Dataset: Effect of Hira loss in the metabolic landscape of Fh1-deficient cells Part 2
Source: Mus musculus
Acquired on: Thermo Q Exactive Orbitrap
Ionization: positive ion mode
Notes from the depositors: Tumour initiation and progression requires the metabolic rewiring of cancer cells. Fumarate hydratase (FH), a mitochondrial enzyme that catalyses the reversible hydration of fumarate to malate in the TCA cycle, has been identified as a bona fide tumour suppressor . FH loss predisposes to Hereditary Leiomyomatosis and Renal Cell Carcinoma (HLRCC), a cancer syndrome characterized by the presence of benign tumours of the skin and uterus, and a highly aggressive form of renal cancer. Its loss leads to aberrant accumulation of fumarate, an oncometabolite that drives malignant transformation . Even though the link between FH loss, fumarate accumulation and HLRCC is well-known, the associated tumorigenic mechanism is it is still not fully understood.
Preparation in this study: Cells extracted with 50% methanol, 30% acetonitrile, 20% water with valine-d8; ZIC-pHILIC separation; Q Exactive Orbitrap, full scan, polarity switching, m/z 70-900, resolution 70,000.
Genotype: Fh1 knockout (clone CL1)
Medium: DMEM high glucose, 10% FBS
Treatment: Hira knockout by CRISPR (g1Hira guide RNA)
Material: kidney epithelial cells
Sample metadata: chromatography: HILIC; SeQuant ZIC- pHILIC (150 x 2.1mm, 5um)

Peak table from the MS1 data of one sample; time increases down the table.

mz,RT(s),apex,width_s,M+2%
175.147,942,1.5e5,13,-
831.278,944,2.4e5,10,-
831.197,944,2.3e5,20,-
127.098,944,2.1e5,13,-
150.112,944,1.4e5,180,-
112.087,944,1.4e5,64,-
147.076,945,9.5e5,5,-
130.050,945,7.9e5,5,-
175.097,945,3.2e5,16,-
618.198,945,1.6e5,11,-
115.075,945,1.4e5,150,-
212.127,947,1.9e5,14,-
708.801,949,2.3e5,14,-
763.247,949,1.8e5,39,-
830.864,949,1.8e5,9,-
763.477,949,1.6e5,11,-
98.984,951,8.7e5,14,-
276.196,951,8.0e5,325,-
123.040,951,4.4e5,211,-
212.081,951,2.2e5,27,-
172.097,951,1.7e5,190,-
400.223,953,1.5e5,14,-
661.748,954,1.8e5,17,-
661.682,955,1.7e5,24,-
763.710,955,1.6e5,18,-
98.984,956,7.5e5,11,-
132.077,956,3.4e5,11,-
831.028,959,2.7e5,22,-
709.016,961,3.5e5,9,-
763.478,961,2.1e5,9,-
661.614,961,1.7e5,10,-
262.907,967,2.9e5,115,-
147.076,968,1.1e6,9,-
132.077,968,4.9e5,5,-
104.107,968,2.7e5,8,-
212.125,968,1.8e5,17,-
203.007,969,2.0e5,82,-
111.067,972,2.0e5,287,-
212.010,972,1.5e5,20,-
709.015,973,2.2e5,22,-
